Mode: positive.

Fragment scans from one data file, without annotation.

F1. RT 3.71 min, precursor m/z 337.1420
81.0701, 69 / 95.0857, 71 / 107.0858, 48 / 121.1016, 54 / 126.0919, 100 / 133.1017, 60 / 180.1025, 63 / 296.1512, 51 / 304.1786, 84 / 337.1422, 55

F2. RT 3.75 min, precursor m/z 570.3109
91.8878, 53 / 180.1025, 100 / 321.1583, 70

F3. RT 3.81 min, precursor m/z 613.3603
126.0918, 3 / 180.1024, 100 / 181.1057, 12 / 305.1866, 5

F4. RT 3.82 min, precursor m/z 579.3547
122.0717, 100 / 124.0873, 37 / 149.0828, 77 / 167.0935, 40 / 180.1026, 45

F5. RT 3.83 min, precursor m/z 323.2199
81.0702, 2 / 91.8864, 2 / 95.0857, 2 / 164.0709, 2 / 180.0482, 6 / 323.2197, 100

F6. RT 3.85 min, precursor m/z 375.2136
81.0702, 2 / 130.0659, 3 / 250.1464, 3 / 375.2127, 100

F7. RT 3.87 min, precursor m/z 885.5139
180.1023, 100 / 343.1660, 69 / 344.1695, 16 / 468.2486, 25

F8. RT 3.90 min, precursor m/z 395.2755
118.0866, 100 / 119.0900, 6 / 278.1909, 2

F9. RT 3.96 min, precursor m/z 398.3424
98.0966, 1 / 398.3423, 100

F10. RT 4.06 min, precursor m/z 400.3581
98.0966, 1 / 400.3580, 100

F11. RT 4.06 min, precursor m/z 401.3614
98.0966, 1 / 401.3615, 100

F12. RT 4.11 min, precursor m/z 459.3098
81.0701, 18 / 84.0810, 15 / 95.0857, 28 / 107.0859, 15 / 109.1014, 19 / 119.0861, 17 / 121.1016, 24 / 149.0965, 14 / 341.3173, 21 / 459.3086, 100

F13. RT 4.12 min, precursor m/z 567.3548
126.0918, 2 / 180.1024, 100 / 181.1058, 11 / 305.1865, 5

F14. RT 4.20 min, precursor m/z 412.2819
81.0703, 11 / 93.0701, 9 / 412.2833, 100

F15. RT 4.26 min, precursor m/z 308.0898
308.0899, 100

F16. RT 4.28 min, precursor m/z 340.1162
295.0897, 37 / 340.1161, 100

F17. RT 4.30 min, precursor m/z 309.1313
309.1313, 100 / 309.2031, 1

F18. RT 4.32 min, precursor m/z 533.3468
81.0701, 29 / 95.0857, 13 / 103.0392, 12 / 107.0857, 22 / 109.1014, 14 / 180.1020, 27 / 370.1752, 14 / 383.3312, 14 / 399.3259, 13 / 533.3464, 100

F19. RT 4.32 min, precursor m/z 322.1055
322.1055, 100

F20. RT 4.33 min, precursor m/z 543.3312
81.0703, 68 / 90.9768, 55 / 95.0858, 46 / 162.1130, 56 / 475.3407, 100 / 543.3323, 53

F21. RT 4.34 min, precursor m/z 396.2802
81.0702, 2 / 93.0701, 1 / 95.0858, 2 / 105.0702, 1 / 107.0858, 1 / 155.0708, 2 / 255.1573, 3 / 272.1286, 3 / 335.2566, 2 / 396.2810, 100

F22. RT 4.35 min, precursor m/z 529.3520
81.0702, 34 / 95.0856, 36 / 133.1015, 27 / 147.1173, 24 / 159.1169, 24 / 255.2108, 24 / 529.3501, 100

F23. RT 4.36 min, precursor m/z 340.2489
295.0900, 100 / 296.0931, 5

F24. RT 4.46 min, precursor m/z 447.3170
67.0547, 5 / 95.0857, 6 / 289.2166, 5 / 447.3203, 100

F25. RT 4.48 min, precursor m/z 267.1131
90.9768, 2 / 212.1074, 3 / 239.0822, 1 / 267.1133, 100

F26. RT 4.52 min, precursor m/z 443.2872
81.0701, 25 / 95.0856, 32 / 128.0711, 46 / 133.1015, 35 / 147.1171, 27 / 149.0964, 35 / 151.0755, 43 / 189.1641, 22 / 285.1849, 22 / 443.2851, 100

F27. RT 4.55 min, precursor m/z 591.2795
180.1022, 100

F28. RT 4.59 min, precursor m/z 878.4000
308.1262, 100 / 309.1296, 18

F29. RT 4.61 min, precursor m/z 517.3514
517.3511, 100

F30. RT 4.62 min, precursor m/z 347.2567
64.9778, 8 / 308.1261, 44 / 347.2560, 100

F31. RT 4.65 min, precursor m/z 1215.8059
155.0708, 2 / 435.2489, 100 / 436.2523, 19

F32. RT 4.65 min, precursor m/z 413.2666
119.0859, 2 / 413.2668, 100

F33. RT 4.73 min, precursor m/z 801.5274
411.2514, 100 / 412.2547, 45 / 413.2672, 95 / 414.2705, 20

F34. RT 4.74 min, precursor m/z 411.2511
411.2512, 100

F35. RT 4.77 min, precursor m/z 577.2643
140.0687, 24 / 434.1688, 100 / 435.1732, 24 / 559.2532, 33

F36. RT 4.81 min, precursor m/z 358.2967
81.0701, 100 / 95.0858, 69 / 135.1173, 73 / 149.0965, 87

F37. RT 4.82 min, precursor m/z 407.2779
81.0701, 48 / 95.0856, 43 / 114.0915, 59 / 133.1016, 48 / 145.1014, 41 / 309.2578, 43 / 353.2479, 58 / 355.2629, 100 / 373.2737, 52 / 407.2769, 60

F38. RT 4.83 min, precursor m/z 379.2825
221.1176, 1 / 235.1332, 1 / 317.2116, 2 / 379.2825, 100

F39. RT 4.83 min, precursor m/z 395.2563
81.0701, 73 / 155.0706, 100 / 236.2377, 93 / 379.3143, 86

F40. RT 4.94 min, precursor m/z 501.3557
81.0701, 15 / 95.0857, 15 / 105.0703, 5 / 109.1017, 7 / 119.0859, 14 / 147.1174, 5 / 435.2501, 6 / 501.3558, 100

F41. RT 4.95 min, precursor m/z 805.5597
413.2669, 100 / 414.2704, 37 / 415.2821, 16

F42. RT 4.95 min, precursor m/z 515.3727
81.0702, 38 / 95.0858, 15 / 121.1017, 12 / 219.1385, 12 / 515.3732, 100

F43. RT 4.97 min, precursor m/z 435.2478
81.0702, 11 / 95.0858, 8 / 149.0236, 10 / 189.1280, 7 / 254.8999, 21 / 264.2688, 25 / 282.2791, 8 / 435.2472, 100

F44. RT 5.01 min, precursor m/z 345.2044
64.9778, 16 / 89.0600, 11 / 90.9768, 16 / 193.0504, 14 / 345.2042, 100

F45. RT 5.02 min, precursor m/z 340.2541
62.0606, 16 / 67.0548, 5 / 71.0860, 6 / 81.0702, 9 / 95.0857, 13 / 109.1015, 6 / 121.1016, 7 / 137.0604, 5 / 322.2746, 9 / 340.2548, 100

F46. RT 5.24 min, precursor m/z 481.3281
64.9780, 81 / 481.3300, 100

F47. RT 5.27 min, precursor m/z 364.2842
81.0702, 57 / 90.9769, 100 / 95.0858, 67 / 107.0858, 49 / 119.0859, 29 / 121.1015, 56 / 161.1330, 25

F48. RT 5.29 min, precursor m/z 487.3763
81.0702, 1 / 90.9769, 1 / 95.0858, 2 / 121.1016, 1 / 137.0603, 1 / 487.3764, 100

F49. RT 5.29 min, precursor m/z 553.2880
173.1077, 33 / 452.2353, 44 / 553.2845, 100

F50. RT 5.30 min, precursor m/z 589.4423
301.1549, 2 / 317.2067, 100 / 318.2101, 19

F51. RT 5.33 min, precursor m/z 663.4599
343.2253, 100 / 344.2288, 28

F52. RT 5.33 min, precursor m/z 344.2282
67.0547, 1 / 81.0702, 2 / 95.0858, 2 / 135.1174, 1 / 344.2285, 100

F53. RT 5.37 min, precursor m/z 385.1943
317.2068, 100 / 318.2102, 21

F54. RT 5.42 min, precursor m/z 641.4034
231.0970, 3 / 343.2223, 100 / 344.2258, 20

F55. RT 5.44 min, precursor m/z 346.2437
64.9780, 25 / 81.0703, 6 / 90.9769, 15 / 95.0858, 6 / 346.2445, 100

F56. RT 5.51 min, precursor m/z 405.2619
339.1915, 73 / 405.2622, 100

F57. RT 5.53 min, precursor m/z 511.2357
95.0856, 3 / 339.2897, 4 / 452.2218, 6 / 511.2357, 100

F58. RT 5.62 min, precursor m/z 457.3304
81.0701, 24 / 149.0966, 51 / 165.0913, 28 / 457.3293, 100

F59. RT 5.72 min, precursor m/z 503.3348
81.0702, 15 / 89.0600, 51 / 95.0856, 16 / 133.0863, 24 / 263.1620, 16 / 407.3381, 21 / 503.3350, 100

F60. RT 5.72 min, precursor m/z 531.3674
531.3680, 100

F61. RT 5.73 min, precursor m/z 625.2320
90.9768, 100 / 158.9644, 28 / 421.2704, 74 / 422.2727, 26

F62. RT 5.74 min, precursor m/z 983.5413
91.8865, 100

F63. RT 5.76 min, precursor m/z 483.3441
64.9779, 45 / 90.9768, 19 / 278.8951, 16 / 483.3450, 100

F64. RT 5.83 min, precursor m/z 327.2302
81.0702, 40 / 95.0857, 37 / 109.1016, 18 / 121.1016, 30 / 135.1172, 18 / 327.2303, 100

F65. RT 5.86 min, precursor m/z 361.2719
57.0705, 1 / 81.0701, 2 / 90.9768, 3 / 95.0857, 1 / 135.0446, 1 / 158.9644, 2 / 319.2250, 1 / 361.2719, 100

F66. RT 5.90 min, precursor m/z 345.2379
345.2382, 100

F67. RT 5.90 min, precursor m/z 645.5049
345.2381, 100 / 346.2414, 21

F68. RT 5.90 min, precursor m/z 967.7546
345.2381, 100 / 346.2414, 19

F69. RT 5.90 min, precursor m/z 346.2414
62.0605, 3 / 81.0702, 1 / 95.0857, 1 / 346.2415, 100

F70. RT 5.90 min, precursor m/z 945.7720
345.2382, 100 / 346.2415, 18

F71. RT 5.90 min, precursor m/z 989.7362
345.2382, 100 / 346.2415, 18

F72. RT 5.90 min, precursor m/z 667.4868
345.2381, 100 / 346.2415, 20

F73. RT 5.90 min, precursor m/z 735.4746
345.2381, 100 / 346.2415, 20

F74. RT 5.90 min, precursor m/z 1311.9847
345.2385, 100 / 346.2419, 16

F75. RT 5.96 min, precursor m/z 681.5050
345.2381, 100 / 346.2415, 20

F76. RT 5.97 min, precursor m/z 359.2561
83.0106, 4 / 299.2350, 2 / 359.2562, 100

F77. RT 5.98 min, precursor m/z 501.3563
81.0702, 1 / 95.0857, 2 / 277.2167, 1 / 501.3562, 100

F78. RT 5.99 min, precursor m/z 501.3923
95.0856, 3 / 435.2490, 5 / 501.3921, 100

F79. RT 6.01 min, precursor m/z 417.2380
71.0858, 7 / 81.0701, 9 / 95.0858, 10 / 105.0700, 18 / 109.1015, 9 / 137.0602, 19 / 165.0914, 13 / 417.2379, 100

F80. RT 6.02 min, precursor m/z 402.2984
90.9767, 7 / 151.0758, 29 / 335.2561, 24 / 402.2977, 100

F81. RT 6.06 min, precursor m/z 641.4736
343.2225, 100 / 344.2259, 20

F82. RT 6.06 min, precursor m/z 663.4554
343.2226, 100 / 344.2261, 19

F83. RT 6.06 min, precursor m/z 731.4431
343.2227, 100 / 344.2253, 11

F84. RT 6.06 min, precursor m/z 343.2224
62.9822, 1 / 89.0599, 1 / 343.2225, 100

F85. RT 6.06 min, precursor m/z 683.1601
343.2226, 100 / 344.2262, 19 / 411.2105, 5 / 479.1980, 4

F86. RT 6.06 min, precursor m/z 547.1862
343.2225, 100 / 344.2260, 22 / 411.2103, 5

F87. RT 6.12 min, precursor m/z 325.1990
90.0914, 7 / 325.1988, 100

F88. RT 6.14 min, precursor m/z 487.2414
90.9767, 34 / 226.9514, 26 / 419.2533, 100 / 420.2577, 31

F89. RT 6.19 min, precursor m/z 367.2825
81.0702, 2 / 95.0856, 1 / 367.2824, 100

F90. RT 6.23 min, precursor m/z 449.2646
151.0758, 9 / 177.0551, 1 / 191.1072, 1 / 299.1962, 38 / 449.2646, 100

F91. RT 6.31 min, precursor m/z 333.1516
81.0702, 10 / 91.0545, 21 / 128.9539, 9 / 264.0815, 15 / 333.1518, 100

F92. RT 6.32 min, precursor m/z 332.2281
58.0657, 4 / 81.0701, 5 / 91.0543, 10 / 95.0858, 6 / 109.1015, 6 / 240.2684, 4 / 332.2283, 100

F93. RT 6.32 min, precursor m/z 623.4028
323.1963, 100 / 324.1997, 21

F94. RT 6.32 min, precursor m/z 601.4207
140.0691, 3 / 323.1962, 100 / 324.1992, 19

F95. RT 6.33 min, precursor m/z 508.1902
81.0702, 27 / 95.0859, 27 / 142.0269, 100 / 165.0917, 31 / 369.3523, 49 / 373.2697, 58

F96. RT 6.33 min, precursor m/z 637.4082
91.8862, 4 / 91.8892, 4 / 323.1964, 100 / 637.4085, 61

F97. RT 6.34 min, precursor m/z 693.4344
226.9513, 11 / 323.1967, 100 / 324.2005, 21

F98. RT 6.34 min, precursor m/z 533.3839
81.0701, 10 / 120.9664, 89 / 164.0085, 100 / 533.3825, 71

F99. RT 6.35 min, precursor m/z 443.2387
90.9767, 27 / 165.0912, 29 / 375.2509, 100 / 376.2548, 21

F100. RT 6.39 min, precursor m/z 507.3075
62.9822, 49 / 90.9768, 57 / 165.0913, 75 / 419.2531, 93 / 507.3088, 100

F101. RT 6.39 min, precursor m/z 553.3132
95.0857, 12 / 419.2539, 46 / 507.3069, 100 / 508.3118, 44

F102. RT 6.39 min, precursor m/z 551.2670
64.9779, 44 / 131.0708, 20 / 278.8954, 12 / 523.2722, 9 / 551.2664, 100

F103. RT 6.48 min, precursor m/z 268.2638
86.0967, 8 / 90.9768, 29 / 158.9644, 8 / 268.2640, 100

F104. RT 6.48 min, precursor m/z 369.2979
368.4256, 1 / 369.2981, 100

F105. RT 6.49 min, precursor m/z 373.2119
81.0700, 1 / 90.9768, 16 / 95.0856, 1 / 277.2528, 1 / 373.2120, 100

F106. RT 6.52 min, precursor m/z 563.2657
89.0599, 14 / 213.1240, 16 / 264.2690, 19 / 563.2652, 100

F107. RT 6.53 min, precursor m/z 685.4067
57.0705, 22 / 89.0599, 48 / 103.0393, 100

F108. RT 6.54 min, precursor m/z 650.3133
81.0702, 26 / 89.0598, 44 / 174.9534, 32 / 307.2634, 100

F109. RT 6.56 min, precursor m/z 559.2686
90.9768, 32 / 287.1961, 42 / 559.2690, 100

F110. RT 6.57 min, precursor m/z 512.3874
142.0269, 100

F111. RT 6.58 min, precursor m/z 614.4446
355.2638, 100 / 356.2676, 30

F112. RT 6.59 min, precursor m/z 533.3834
120.9665, 100 / 164.0089, 93 / 281.1733, 73 / 311.2208, 63 / 533.3831, 74

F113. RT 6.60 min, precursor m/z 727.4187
131.0497, 100

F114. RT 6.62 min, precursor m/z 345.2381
62.9822, 37 / 64.9779, 1 / 90.9768, 1 / 95.0857, 2 / 345.2383, 100

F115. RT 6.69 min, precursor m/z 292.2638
86.0966, 14 / 157.0498, 48 / 292.2635, 100

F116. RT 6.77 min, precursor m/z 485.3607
351.2275, 1 / 485.3609, 100

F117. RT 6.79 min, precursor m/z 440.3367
67.0547, 69 / 69.0339, 54 / 81.0702, 100 / 90.9768, 83 / 95.0856, 60 / 105.0702, 53 / 121.1015, 66 / 133.1018, 54 / 135.1176, 53 / 285.2581, 69

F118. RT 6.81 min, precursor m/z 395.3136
81.0702, 2 / 95.0858, 1 / 109.1016, 1 / 135.1175, 1 / 147.1175, 1 / 161.1327, 1 / 395.3138, 100
